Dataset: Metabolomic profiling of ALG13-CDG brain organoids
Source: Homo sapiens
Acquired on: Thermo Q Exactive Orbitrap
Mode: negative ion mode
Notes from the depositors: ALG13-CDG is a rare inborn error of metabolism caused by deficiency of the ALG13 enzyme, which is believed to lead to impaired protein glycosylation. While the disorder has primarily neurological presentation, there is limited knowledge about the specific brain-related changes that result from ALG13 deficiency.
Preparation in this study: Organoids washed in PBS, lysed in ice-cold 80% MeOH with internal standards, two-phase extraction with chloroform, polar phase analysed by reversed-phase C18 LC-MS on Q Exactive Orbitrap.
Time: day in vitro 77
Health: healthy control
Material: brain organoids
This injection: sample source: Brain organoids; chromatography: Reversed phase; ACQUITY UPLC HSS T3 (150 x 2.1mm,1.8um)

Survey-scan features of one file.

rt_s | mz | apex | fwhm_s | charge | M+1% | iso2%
508 | 115.040 | 1.8e6 | 92 | - | - | -
508 | 132.924 | 1.7e6 | 47 | - | - | -
509 | 103.040 | 1.2e7 | 13 | - | - | -
509 | 115.921 | 1.1e7 | 9 | - | - | -
509 | 130.944 | 4.5e6 | 52 | - | - | -
509 | 94.981 | 2.0e6 | 86 | - | - | -
509 | 114.934 | 1.9e6 | 83 | - | - | -
509 | 99.926 | 1.6e6 | 67 | - | - | -
509 | 169.012 | 1.5e6 | 30 | - | - | -
509 | 162.894 | 1.3e6 | 66 | - | - | -
509 | 118.927 | 1.1e6 | 69 | - | - | -
509 | 237.974 | 7.3e5 | 117 | - | - | -
509 | 113.926 | 5.6e5 | 47 | - | - | -
510 | 316.978 | 3.7e6 | 101 | - | - | -
510 | 218.140 | 2.5e6 | 88 | - | - | -
510 | 99.009 | 9.9e5 | 86 | - | - | -
510 | 190.950 | 6.3e5 | 32 | - | - | -
510 | 208.950 | 3.7e6 | 106 | - | - | -
510 | 219.979 | 5.9e5 | 43 | - | - | -
510 | 204.904 | 5.5e5 | 46 | - | - | -
511 | 75.009 | 3.4e6 | 44 | - | - | -
511 | 156.001 | 6.7e5 | 84 | - | - | -
511 | 159.122 | 6.3e5 | 72 | - | - | -
511 | 131.944 | 5.4e5 | 42 | - | - | -
512 | 390.101 | 4.6e6 | 6 | 1 | 15 | -
512 | 291.988 | 7.8e5 | 78 | - | - | -
512 | 617.205 | 6.9e5 | 5 | 1 | 26 | -
512 | 174.114 | 1.1e6 | 92 | - | - | -
512 | 262.093 | 6.0e5 | 6 | - | - | -
513 | 176.056 | 6.4e6 | 9 | 1 | 7 | -
513 | 238.969 | 1.5e6 | 119 | - | - | -
513 | 113.025 | 7.0e5 | 31 | - | - | -
513 | 198.038 | 6.0e5 | 7 | - | - | -
514 | 531.127 | 8.5e5 | 6 | 1 | 17 | -
514 | 78.959 | 8.0e6 | 3 | - | - | -
514 | 261.028 | 9.7e5 | 7 | - | - | -
514 | 241.012 | 7.5e5 | 6 | - | - | -
514 | 130.051 | 7.1e5 | 13 | - | - | -
514 | 345.141 | 6.6e5 | 6 | - | - | -
515 | 158.046 | 1.2e6 | 10 | - | - | -
